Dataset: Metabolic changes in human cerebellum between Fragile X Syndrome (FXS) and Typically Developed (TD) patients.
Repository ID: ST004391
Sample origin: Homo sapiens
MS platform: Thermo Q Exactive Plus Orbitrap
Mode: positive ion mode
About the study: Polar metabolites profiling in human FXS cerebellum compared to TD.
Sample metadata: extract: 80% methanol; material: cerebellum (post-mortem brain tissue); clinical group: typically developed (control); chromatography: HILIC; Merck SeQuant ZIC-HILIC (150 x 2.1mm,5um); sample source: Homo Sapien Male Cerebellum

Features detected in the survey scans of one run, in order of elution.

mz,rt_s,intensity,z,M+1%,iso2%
168.066,367,1.2e5,-,-,-
115.954,367,4.9e4,-,-,-
174.113,367,4.6e4,-,-,-
212.109,367,3.9e4,-,-,-
98.061,367,3.5e4,-,-,-
188.056,367,3.1e4,-,-,-
307.165,368,1.1e5,-,-,-
244.093,368,8.6e4,-,-,-
303.166,368,5.1e4,-,-,-
200.128,368,3.4e4,-,-,-
167.107,368,3.0e4,-,-,-
125.038,368,3.0e4,-,-,-
97.040,368,2.7e4,-,-,-
465.169,368,2.5e4,-,-,-
87.045,368,2.5e4,-,-,-
760.220,368,2.5e4,-,-,-
214.180,368,2.4e4,-,-,-
173.129,368,2.3e4,-,-,-
275.124,369,3.1e5,1,12,-
162.113,369,2.9e5,1,8,-
150.078,369,1.3e5,-,-,-
257.113,369,8.4e4,-,-,-
284.160,369,5.5e4,-,-,-
455.167,369,4.5e4,-,-,-
283.116,369,4.2e4,-,-,-
157.170,369,3.5e4,-,-,-
174.007,369,3.5e4,-,-,-
367.197,369,3.3e4,-,-,-
114.092,371,3.1e5,-,-,-
205.118,371,1.2e5,-,-,-
230.114,371,5.3e4,-,-,-
294.181,371,5.0e4,-,-,-
163.075,371,4.1e4,-,-,-
234.185,371,2.9e4,-,-,-
160.181,371,2.6e4,-,-,-
307.949,371,2.5e4,-,-,-
127.073,371,2.5e4,-,-,-
536.165,371,2.4e4,-,-,-
286.212,371,2.3e4,-,-,-
173.165,371,2.2e4,-,-,-
137.025,371,2.1e4,-,-,-
157.061,372,2.1e5,-,-,-
160.061,372,1.5e5,-,-,-
192.106,372,3.7e4,-,-,-
663.453,372,3.0e4,-,-,-
309.041,372,3.0e4,-,-,-
89.060,372,2.9e4,-,-,-
260.647,372,2.7e4,-,-,-
134.081,374,5.7e4,-,-,-
224.113,374,4.8e4,-,-,-
155.997,374,4.3e4,-,-,-
154.134,374,3.1e4,-,-,-
206.083,374,3.1e4,-,-,-
220.118,374,2.4e4,-,-,-
201.976,374,2.3e4,-,-,-
192.138,374,2.0e4,-,-,-
144.928,375,6.5e4,-,-,-
120.066,375,4.3e4,-,-,-
149.060,375,3.1e4,-,-,-
300.195,375,2.2e4,-,-,-
204.135,377,8.6e4,-,-,-
128.954,377,7.4e4,-,-,-
78.956,377,3.0e4,-,-,-
96.064,377,2.9e4,-,-,-
256.916,377,2.7e4,-,-,-
290.269,377,2.6e4,-,-,-
164.092,377,2.5e4,-,-,-
186.160,377,2.4e4,-,-,-
264.085,377,2.3e4,-,-,-
295.129,378,8.0e4,-,-,-
176.092,378,6.3e4,-,-,-
219.174,378,2.9e4,-,-,-
308.279,378,2.8e4,-,-,-
112.100,378,2.3e4,-,-,-
400.305,378,2.1e4,-,-,-
133.101,378,2.1e4,-,-,-
227.114,380,2.6e5,-,-,-
148.097,380,1.7e5,-,-,-
146.027,380,1.0e5,-,-,-
188.092,380,3.7e4,-,-,-
126.103,380,3.5e4,-,-,-
160.901,380,2.5e4,-,-,-
246.145,381,2.5e5,1,14,-
247.092,381,1.5e5,-,-,-
257.153,381,1.5e5,-,-,-
267.059,381,1.4e5,-,-,-
126.055,381,1.0e5,-,-,-
288.228,381,9.3e4,-,-,-
190.013,381,9.0e4,-,-,-
189.073,381,8.8e4,-,-,-
398.195,381,8.0e4,-,-,-
174.039,381,7.8e4,-,-,-
188.105,381,4.8e4,-,-,-
212.081,381,4.3e4,-,-,-
237.164,381,3.9e4,-,-,-
130.106,381,3.7e4,-,-,-
143.118,381,2.7e4,-,-,-
753.518,381,2.4e4,-,-,-
212.087,383,1.2e5,-,-,-
141.983,383,5.8e4,-,-,-
